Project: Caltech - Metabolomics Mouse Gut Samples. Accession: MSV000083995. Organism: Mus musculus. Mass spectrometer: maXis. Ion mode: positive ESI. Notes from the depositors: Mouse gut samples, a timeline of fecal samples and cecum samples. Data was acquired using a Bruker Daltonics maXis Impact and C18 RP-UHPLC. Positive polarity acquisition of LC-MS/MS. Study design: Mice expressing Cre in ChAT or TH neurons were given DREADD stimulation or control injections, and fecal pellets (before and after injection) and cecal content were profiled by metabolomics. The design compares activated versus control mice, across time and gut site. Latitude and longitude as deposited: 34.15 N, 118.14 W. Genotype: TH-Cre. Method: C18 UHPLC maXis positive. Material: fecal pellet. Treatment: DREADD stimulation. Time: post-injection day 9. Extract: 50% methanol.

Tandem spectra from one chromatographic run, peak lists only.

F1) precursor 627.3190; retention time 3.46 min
222.0961 4
479.9905 5
569.3146 8
624.0349 36
625.0381 6
627.3193 100

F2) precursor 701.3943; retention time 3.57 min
701.3942 100

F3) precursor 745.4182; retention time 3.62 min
745.4184 100

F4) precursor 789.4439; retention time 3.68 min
789.3484 3
789.4476 100

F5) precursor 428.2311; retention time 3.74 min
428.2285 100
428.7294 34

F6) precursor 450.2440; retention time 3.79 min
89.0611 5
133.0843 6
447.2494 4
450.2434 100

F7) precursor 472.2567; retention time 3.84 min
89.0612 11
133.0847 7
144.0747 5
177.1108 6
345.1778 5
469.2495 7
472.2570 100

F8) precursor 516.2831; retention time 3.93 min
89.0620 4
133.0856 3
144.0746 3
166.0875 3
221.1378 2
513.7726 3
516.2827 100

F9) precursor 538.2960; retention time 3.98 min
537.3236 14
538.2955 100

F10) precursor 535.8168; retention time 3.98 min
89.0593 100
166.0857 75

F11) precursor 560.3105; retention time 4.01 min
188.1138 2
192.0997 3
558.2946 2
560.3101 100

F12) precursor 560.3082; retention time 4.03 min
133.0844 8
557.3003 5
560.3101 100

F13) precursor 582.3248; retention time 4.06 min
581.3519 100
582.3460 35
582.8224 19

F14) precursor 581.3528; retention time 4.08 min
80.0523 3
89.0608 4
133.0854 3
146.0937 3
581.3520 100

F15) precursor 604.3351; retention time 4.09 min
89.0588 3
133.0846 5
604.3368 100

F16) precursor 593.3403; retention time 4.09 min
166.0885 5
180.1017 5
343.1653 100
344.1708 33
345.1796 42
346.1838 11
466.2348 5
467.2452 12
468.2493 83
469.2538 21
470.2653 24
471.2663 10
591.3179 19
593.3340 64

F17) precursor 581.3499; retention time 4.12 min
579.3427 5
581.3524 100

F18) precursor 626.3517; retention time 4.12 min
541.0057 10
623.0305 100
624.0325 30

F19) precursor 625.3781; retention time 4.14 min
477.9877 5
540.0067 13
622.0287 100
623.0318 24
625.3771 9

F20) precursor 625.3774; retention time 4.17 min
477.9890 6
540.0068 14
558.0189 5
622.0290 100
623.0307 24
625.3782 7

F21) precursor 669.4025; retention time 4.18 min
622.0301 10
623.0320 2
669.4017 100

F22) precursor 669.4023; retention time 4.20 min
120.0820 5
622.0356 12
669.4048 100

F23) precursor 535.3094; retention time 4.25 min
142.9378 2
535.3084 100

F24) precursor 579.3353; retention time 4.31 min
133.0857 2
579.3348 100

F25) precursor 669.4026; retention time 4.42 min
622.0258 17
667.3865 12
669.4011 100

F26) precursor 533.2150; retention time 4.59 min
142.9384 100
144.9377 7
413.2661 11
417.2386 16
418.2394 4
435.2474 7
533.2122 20

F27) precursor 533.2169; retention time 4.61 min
142.9387 100
144.9376 8
199.1507 5
213.1672 6
413.2667 18
415.3201 14
417.2427 17
435.2437 6
530.3492 6
531.3145 6
533.2213 17

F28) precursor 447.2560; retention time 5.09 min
93.0687 2
159.1154 2
161.1301 2
231.1696 2
387.1584 4
389.2515 15
390.2559 4
427.2431 4
428.2539 2
447.2559 100

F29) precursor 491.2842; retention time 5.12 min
191.1411 2
255.1670 2
433.2756 18
434.2771 4
491.2822 100

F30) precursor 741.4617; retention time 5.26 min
741.3542 3
741.4631 100

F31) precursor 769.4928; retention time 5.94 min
769.4927 100

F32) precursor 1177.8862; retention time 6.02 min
339.2684 6
357.2787 100
358.2817 26
375.2892 18
376.2922 5
785.5909 13
786.5948 7

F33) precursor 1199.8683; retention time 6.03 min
413.2660 13
415.2818 100
416.2856 27
433.2930 12
807.5742 16
808.5769 9

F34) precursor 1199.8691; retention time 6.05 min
413.2655 41
414.2723 16
415.2844 100
416.2863 23
433.2920 12
807.5707 10
808.5733 8

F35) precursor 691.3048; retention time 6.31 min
355.2626 13
356.2660 6
357.1463 100
358.1494 22
375.1606 6
691.3040 18

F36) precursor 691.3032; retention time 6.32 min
355.2666 11
357.1466 100
358.1497 19
359.1458 7
375.1599 6
691.3041 19

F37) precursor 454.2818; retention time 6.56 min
107.0861 5
161.1320 6
163.1502 6
173.1323 5
451.2762 6
454.2819 100

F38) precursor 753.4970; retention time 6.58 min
753.3459 1
753.4976 100

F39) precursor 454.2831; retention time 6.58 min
95.0900 5
159.1167 5
185.1310 6
189.1611 6
454.2820 100

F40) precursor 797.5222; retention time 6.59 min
797.5230 100

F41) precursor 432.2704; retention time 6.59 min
407.7521 7
429.7602 10
432.2705 100

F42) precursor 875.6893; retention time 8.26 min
449.3416 100
450.3376 21
451.3480 5
467.3502 71
468.3572 23

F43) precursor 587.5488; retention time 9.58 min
587.5466 100

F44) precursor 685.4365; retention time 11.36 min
216.9235 1
685.4365 100

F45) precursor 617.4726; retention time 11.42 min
455.9933 11
475.9893 8
477.9944 10
478.9753 7
540.0096 31
558.0118 15
559.5157 100
560.5222 31
561.5242 6
615.5748 13

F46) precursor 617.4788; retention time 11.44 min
393.9707 9
475.9938 8
477.9908 14
540.0073 37
559.5179 100
560.5211 39
561.5333 8

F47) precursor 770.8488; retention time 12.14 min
158.9629 18
226.9509 100
294.9411 6
362.9258 31
430.9137 25
